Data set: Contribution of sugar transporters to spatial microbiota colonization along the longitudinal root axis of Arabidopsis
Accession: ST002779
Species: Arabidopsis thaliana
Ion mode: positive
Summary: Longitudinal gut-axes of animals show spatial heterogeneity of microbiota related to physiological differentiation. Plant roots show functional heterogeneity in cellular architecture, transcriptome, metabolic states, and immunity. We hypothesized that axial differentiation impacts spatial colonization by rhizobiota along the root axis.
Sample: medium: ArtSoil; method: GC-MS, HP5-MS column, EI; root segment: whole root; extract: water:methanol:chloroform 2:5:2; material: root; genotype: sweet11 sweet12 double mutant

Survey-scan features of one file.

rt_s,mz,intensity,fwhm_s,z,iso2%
885,277.1,6.0e4,2,-,-
885,89.0,4.9e4,2,1,7
885,230.1,4.7e4,2,-,-
885,131.0,4.7e4,2,-,-
885,262.1,4.4e4,2,1,11
885,130.1,4.3e4,2,-,-
885,216.1,4.0e4,2,-,-
885,233.1,3.8e4,2,-,-
885,201.1,3.7e4,2,-,-
885,306.1,2.6e4,2,-,-
885,234.1,2.5e4,2,-,-
885,143.0,2.3e4,2,-,-
885,232.1,2.3e4,2,-,-
885,300.1,2.3e4,2,1,-
885,244.1,2.2e4,2,-,-
885,101.0,2.1e4,2,-,-
885,374.2,2.0e4,2,1,-
885,376.2,1.9e4,2,1,16
885,269.1,1.9e4,2,-,-
885,203.1,1.7e4,2,-,-
885,114.0,1.6e4,2,-,-
885,173.1,1.6e4,2,-,-
885,175.0,1.6e4,2,1,-
885,307.1,7.5e4,2,1,13
885,291.1,7.5e4,2,1,19
885,274.1,4.7e4,2,1,27
885,163.1,3.2e4,2,1,9
885,190.1,3.2e4,2,-,-
885,221.1,3.2e4,2,1,14
885,365.2,2.9e4,2,-,-
885,100.0,2.2e4,2,-,-
885,278.1,2.1e4,2,-,-
885,177.0,1.9e4,2,1,11
885,246.1,1.9e4,2,-,-
888,174.1,5.7e4,2,1,9
888,317.2,4.0e4,2,1,-
888,156.1,3.6e4,2,-,-
888,230.1,1.7e4,2,-,-
889,154.1,2.1e4,2,-,-
894,205.1,2.2e5,2,1,11
894,73.1,2.1e5,2,1,-
894,160.1,9.6e4,2,1,5
894,217.1,9.0e4,2,-,-
894,103.1,7.1e4,2,1,10
894,157.1,3.9e4,2,1,12
894,129.0,3.6e4,2,-,-
894,133.0,3.1e4,2,-,-
894,117.0,3.0e4,2,1,12
894,204.1,2.7e4,2,-,-
894,189.0,2.4e4,2,-,-
894,233.1,1.6e4,2,-,-
895,319.2,3.1e5,2,1,15
895,229.1,2.9e4,2,-,-
897,218.1,7.9e4,2,1,9
908,281.0,2.2e4,2,1,21
920,204.1,6.7e4,2,1,9
920,191.1,3.2e4,2,1,9
920,217.1,3.0e4,2,1,12
933,292.1,3.9e4,2,1,15
933,217.1,2.5e4,2,1,16
933,319.2,2.5e4,2,1,23
933,205.1,2.3e4,2,1,-
933,305.1,1.7e4,2,-,-
935,221.1,2.9e4,2,1,13
938,313.2,7.9e5,2,1,7
938,117.0,6.0e5,2,1,4
938,73.1,3.4e5,2,1,-
938,132.0,3.3e5,2,-,-
938,75.0,2.5e5,2,1,-
938,129.0,2.4e5,2,1,-
938,145.0,2.1e5,2,1,-
938,131.0,9.7e4,2,-,-
938,328.3,7.8e4,2,1,8
938,201.1,7.2e4,2,1,6
938,133.0,6.8e4,2,-,-
938,69.1,4.6e4,2,-,-
938,285.2,4.5e4,2,1,7
938,269.2,4.2e4,2,1,26
938,116.0,3.3e4,2,-,-
938,83.1,2.8e4,2,-,-
938,187.1,2.7e4,2,-,-
938,95.1,2.7e4,2,-,-
938,97.1,2.7e4,2,-,-
938,185.1,2.4e4,2,1,-
938,159.1,2.3e4,2,1,6
938,243.1,2.3e4,2,1,7
938,98.1,2.2e4,2,-,-
938,81.1,2.1e4,2,-,-
938,143.0,2.1e4,2,-,-
938,134.0,2.0e4,2,-,-
938,67.1,1.7e4,2,-,-
938,171.1,1.6e4,2,1,-
938,229.1,1.5e4,2,-,-
942,117.0,2.4e4,2,1,9
942,238.2,1.6e4,2,1,8
942,282.2,3.6e4,1,1,7
957,259.1,4.6e4,2,1,11
957,189.1,2.5e4,2,1,-
960,159.0,2.0e4,2,1,5
960,258.1,5.5e4,2,-,-
960,243.1,1.7e4,2,1,-
963,218.1,2.0e4,2,1,12
966,217.1,2.5e4,7,-,-
966,361.2,1.7e4,2,1,17
975,305.1,1.6e5,2,1,15
975,217.1,1.5e5,2,1,9
975,73.1,9.1e4,3,1,-
975,318.1,8.3e4,2,-,-
975,191.1,7.1e4,2,1,10
975,265.1,3.5e4,2,1,19
975,319.1,3.5e4,2,-,-
975,204.1,3.0e4,2,-,-
975,129.0,1.7e4,2,-,-
975,133.0,1.6e4,2,-,-
975,320.1,1.5e4,2,1,8
975,432.2,1.6e4,2,-,-
975,221.1,2.4e4,3,1,15
976,355.1,4.3e4,2,1,24
976,281.0,2.1e4,2,-,-
1001,221.1,1.8e4,2,1,14
1012,337.2,1.7e4,1,1,-
1014,117.0,1.8e4,5,1,-
1014,339.3,1.7e4,2,1,10
1018,333.1,1.9e4,2,1,15
1023,117.0,5.7e5,2,1,4
1023,132.0,3.3e5,2,-,-
1023,73.1,3.0e5,2,1,-
1023,145.1,2.3e5,2,1,-
1023,129.0,2.3e5,2,1,-
1023,75.0,2.2e5,2,1,-
1023,201.1,8.4e4,1,-,-
1023,131.0,8.3e4,2,-,-
1023,133.0,7.3e4,2,-,-
1023,69.1,4.7e4,2,-,-
1023,97.1,3.1e4,2,-,-
1023,116.0,3.0e4,2,-,-
1023,83.1,3.0e4,2,-,-
1023,185.1,2.8e4,2,1,-
1023,187.1,2.8e4,2,-,-
1023,257.2,2.8e4,2,1,8
1023,95.1,2.6e4,2,-,-
1023,159.1,2.6e4,2,1,7
1023,81.1,2.2e4,2,-,-
1023,98.1,2.2e4,2,-,-
1023,143.0,2.1e4,2,-,-
1023,71.1,2.0e4,2,-,-
1023,134.0,2.0e4,2,-,-
1023,111.1,1.6e4,2,-,-
1023,341.3,7.8e5,1,1,7
1023,356.3,1.0e5,1,1,8
1023,313.2,4.8e4,1,1,-
1023,297.3,4.4e4,1,1,-
1023,171.0,1.6e4,2,1,-
1025,202.1,3.4e4,2,1,-
1026,299.1,3.4e4,2,1,15
1026,227.0,2.8e4,2,1,-
1026,211.0,1.8e4,2,1,-
1026,243.1,1.8e4,3,-,-
1026,315.1,2.0e4,2,1,30
1027,242.1,2.1e4,2,-,-
1027,414.2,6.5e4,1,1,17
1032,333.1,1.8e4,2,-,-
1037,355.1,4.2e4,2,1,24
1037,221.1,3.0e4,2,1,14
1037,281.0,2.5e4,2,1,19
1038,429.1,4.3e4,2,1,28
1043,218.1,1.6e4,2,1,13
1062,221.1,1.6e4,2,1,15
1075,73.1,4.5e4,3,1,-
1075,299.1,3.2e4,2,1,14
1075,387.1,2.7e4,2,1,23
1094,73.1,6.2e4,2,1,-
1094,355.1,5.3e4,2,1,25
1094,207.0,3.0e4,2,1,17
1094,341.0,1.6e4,2,1,26
1094,221.1,5.4e4,2,1,15
1094,281.0,5.2e4,2,1,18
1094,429.1,4.9e4,2,1,-
1094,503.1,2.4e4,2,1,-
1094,295.1,1.5e4,2,1,20
1141,204.1,3.7e4,2,1,11
1148,73.1,8.6e4,2,1,-
1148,355.1,1.4e5,2,1,23
1148,221.1,1.1e5,2,1,14
1148,281.0,9.7e4,2,1,19
1148,429.1,7.0e4,2,1,29
1148,207.0,5.4e4,2,1,12
1148,295.1,3.2e4,2,1,18
1148,503.2,3.2e4,2,1,-
1148,341.0,2.8e4,2,1,23
1148,267.0,1.6e4,2,1,17
1171,186.1,2.9e4,2,1,8
1198,361.2,1.6e6,2,1,16
1198,217.1,4.8e5,2,1,11
1198,73.1,4.8e5,2,1,-
1198,147.1,4.1e5,2,1,11
1198,437.2,2.5e5,2,1,21
1198,271.1,1.9e5,2,1,12
1198,169.1,1.6e5,2,1,8
1198,103.1,1.1e5,2,1,6
1198,243.1,1.1e5,2,1,30
1198,451.2,1.1e5,2,1,22
1198,129.0,1.0e5,2,1,30
1198,319.1,9.3e4,2,-,-
1198,191.1,8.5e4,2,1,14
1198,205.1,5.4e4,2,-,-
1198,204.1,4.8e4,2,-,-
1198,331.1,4.6e4,2,1,26
1198,230.1,4.0e4,2,-,-
1198,189.1,3.7e4,2,1,-
1198,133.0,3.6e4,2,1,12
1198,320.1,3.5e4,2,-,-
1198,229.1,3.0e4,2,-,-
1198,257.1,3.0e4,2,1,-
1198,117.0,2.9e4,2,1,16
1198,157.0,2.6e4,2,1,17
1198,231.1,2.5e4,2,-,-
1198,143.0,1.9e4,2,1,-
1198,305.1,1.8e4,2,-,-
1198,203.0,1.7e4,2,-,-
1198,321.1,1.7e4,2,1,23
1198,155.0,1.7e4,2,-,-
1198,345.1,1.6e4,2,1,-
1198,206.1,1.6e4,2,-,-
1198,355.1,3.5e5,2,1,23
1198,221.1,2.8e5,2,1,13
1198,281.0,2.2e5,2,1,19
1198,207.0,1.2e5,2,1,12
1198,295.1,9.4e4,2,1,19
1198,341.0,7.1e4,2,1,24
1198,369.1,4.4e4,2,1,24
1198,267.0,3.8e4,2,1,18
1198,401.0,3.1e4,2,1,28
1198,327.0,2.5e4,2,1,23
1198,265.0,1.9e4,2,1,-
1198,325.0,1.9e4,2,1,-
1198,259.1,1.7e4,2,1,13
1198,279.1,1.6e4,2,-,-
1198,429.1,2.7e5,2,1,-
1198,431.1,8.1e4,2,1,14
1198,503.2,6.1e4,2,1,-
1198,415.0,3.2e4,2,1,28
1198,505.1,2.2e4,2,1,16
1206,239.2,1.8e4,2,1,5
1235,185.1,4.0e4,2,1,2
1240,204.1,2.6e4,2,1,12
1240,361.2,1.9e4,2,1,21
1240,217.1,1.6e4,2,-,-
1244,355.1,4.4e5,2,1,23
1244,221.1,4.1e5,2,1,13
1244,147.1,3.4e5,2,1,8
1244,281.0,3.2e5,2,1,17
1244,73.1,2.4e5,2,1,-
1244,207.0,1.7e5,2,1,13
1244,295.1,1.4e5,2,1,18
1244,341.0,1.0e5,2,1,22
1244,267.0,5.2e4,2,1,17
1244,401.0,4.3e4,2,1,27
1244,325.0,2.6e4,2,1,-
1244,265.0,2.5e4,2,-,-
1244,279.1,2.2e4,2,-,-
1244,205.0,1.9e4,2,-,-
1245,429.1,3.8e5,2,1,29
1245,503.2,1.3e5,2,1,-
1245,369.1,7.2e4,2,1,24
1245,505.1,4.8e4,2,1,15
1245,415.0,4.4e4,2,1,29
1245,327.0,3.4e4,2,1,23
1245,399.0,1.9e4,2,1,-
1245,339.0,1.9e4,2,1,-
1245,191.0,1.7e4,2,-,-
1245,131.0,1.5e4,3,-,-
1267,267.2,1.9e4,2,1,-
1272,267.2,2.2e4,3,-,-
1284,204.1,4.4e4,2,1,11
1284,239.1,2.4e4,2,1,4
1288,147.1,3.1e5,2,1,9
1288,205.0,1.9e4,2,-,-
1288,355.1,4.4e5,2,1,24
1288,221.1,3.9e5,2,1,13
1288,281.0,3.0e5,2,1,18
1288,429.1,3.0e5,2,1,-
1288,73.1,2.1e5,2,1,-
1288,207.0,1.7e5,2,1,13
1288,295.1,1.4e5,2,1,19
1288,503.2,1.2e5,2,1,-
1288,341.0,9.6e4,2,1,22
1288,431.1,9.1e4,2,1,11
1288,369.1,6.8e4,2,1,25
1288,267.0,4.8e4,2,1,19
1288,415.0,4.3e4,2,1,-
1288,401.0,4.1e4,2,1,29
1288,327.0,3.4e4,2,1,19
1288,265.0,2.3e4,2,1,-
1288,325.0,2.2e4,2,-,-
1288,279.1,2.2e4,2,-,-
1288,191.0,1.9e4,3,-,-
1288,339.0,1.8e4,2,1,-
1288,399.0,1.8e4,2,1,-
1288,505.2,4.4e4,2,1,15
1297,204.1,3.5e4,2,-,-
1298,217.1,2.4e4,3,-,-
1298,191.0,2.0e4,2,1,-
1317,73.1,8.3e4,2,1,-
1317,129.0,2.3e4,2,-,-
1317,169.0,2.3e4,1,1,11
1317,324.2,8.3e4,2,1,11
1317,361.2,7.0e4,2,1,16
1317,217.1,6.3e4,2,1,14
1317,271.1,2.2e4,1,1,15
1317,243.1,2.1e4,2,1,30
1317,103.0,2.1e4,2,1,-
1317,450.2,1.7e4,2,1,21
1320,204.1,1.3e5,2,1,9
1320,191.0,2.7e4,2,1,-
1329,354.2,2.0e4,2,-,-
1329,221.1,2.9e5,2,1,14
1329,147.1,2.5e5,3,1,10
1329,281.0,2.3e5,2,1,18
1329,73.1,1.7e5,2,1,-
1329,267.0,3.7e4,2,1,21
1329,279.1,1.7e4,2,-,-
1329,355.1,3.2e5,2,1,24
1329,429.1,2.3e5,2,1,30
1329,207.0,1.5e5,3,1,13
1329,295.1,1.1e5,2,1,19
1329,503.2,8.0e4,2,1,-
1329,341.0,7.2e4,2,1,24
1329,369.1,5.6e4,2,1,27
1329,415.0,3.1e4,2,1,28
1329,401.0,2.9e4,2,1,30
1329,327.0,2.5e4,2,1,22
1329,265.0,1.8e4,2,-,-
1329,325.0,1.6e4,2,1,-
1330,505.2,2.9e4,2,1,16
1373,267.0,2.0e4,2,1,27
1373,221.1,1.6e5,2,1,13
1373,355.1,1.5e5,2,1,24
1373,281.0,1.2e5,2,1,18
1373,429.1,1.1e5,2,1,-
1373,73.1,9.1e4,3,1,-
1373,295.1,5.5e4,2,1,19
1373,341.0,3.8e4,3,1,24
1373,431.1,3.4e4,2,1,13
1373,503.2,4.1e4,2,1,-
1373,369.1,2.9e4,2,1,26
1373,401.0,1.6e4,2,1,29
1373,327.0,1.6e4,2,1,23
1373,505.1,1.6e4,2,1,14
1383,297.1,1.7e4,2,1,19
1411,129.0,1.8e4,2,-,-
1411,83.1,2.3e4,2,1,-
1411,255.2,1.7e4,2,1,20
1422,73.1,5.7e4,4,-,-
1422,221.1,8.7e4,3,1,13
1422,295.1,3.1e4,3,1,21
1422,355.1,8.2e4,3,1,24
1422,281.0,7.2e4,3,1,19
1422,429.1,5.7e4,3,1,-
1422,341.0,2.3e4,3,1,27
1422,503.1,2.1e4,3,1,-
1423,431.1,1.8e4,3,1,-
1423,369.1,1.5e4,3,-,-
1435,161.1,2.4e4,2,-,-
1435,69.1,2.0e4,3,-,-
1435,120.1,1.6e4,2,-,-
1435,396.4,1.1e5,2,1,6
1435,129.0,1.0e5,2,1,24
1435,357.4,9.8e4,2,1,5
1435,486.5,4.7e4,2,1,11
1435,381.3,4.4e4,2,1,7
1435,121.1,3.4e4,2,-,-
1435,145.1,3.4e4,2,-,-
1435,95.1,3.2e4,2,-,-
1435,255.2,3.1e4,2,1,10
1435,107.1,3.0e4,2,-,-
1435,119.1,2.8e4,2,-,-
1435,133.1,2.7e4,3,-,-
1435,81.1,2.6e4,2,1,-
1435,159.1,2.5e4,2,-,-
1435,105.1,2.2e4,2,-,-
1435,109.1,2.2e4,2,-,-
1435,135.1,2.2e4,2,-,-
1435,275.3,2.1e4,2,1,4
1435,160.1,2.0e4,2,-,-
1435,163.1,2.0e4,2,1,29
1435,213.1,1.8e4,2,-,-
1435,85.1,1.7e4,2,1,-
1435,93.1,1.7e4,2,-,-
1435,71.1,1.6e4,2,-,-
1436,356.3,2.9e4,2,-,-
1436,143.1,1.8e4,2,-,-
1480,295.1,1.9e4,3,-,-
1481,221.1,5.4e4,3,1,15
1481,281.0,4.7e4,4,1,21
1481,355.1,4.7e4,3,1,24
1481,429.1,3.2e4,3,1,-
1551,221.1,3.3e4,4,1,16
1551,355.1,2.8e4,4,1,25
1551,429.1,1.9e4,3,1,-
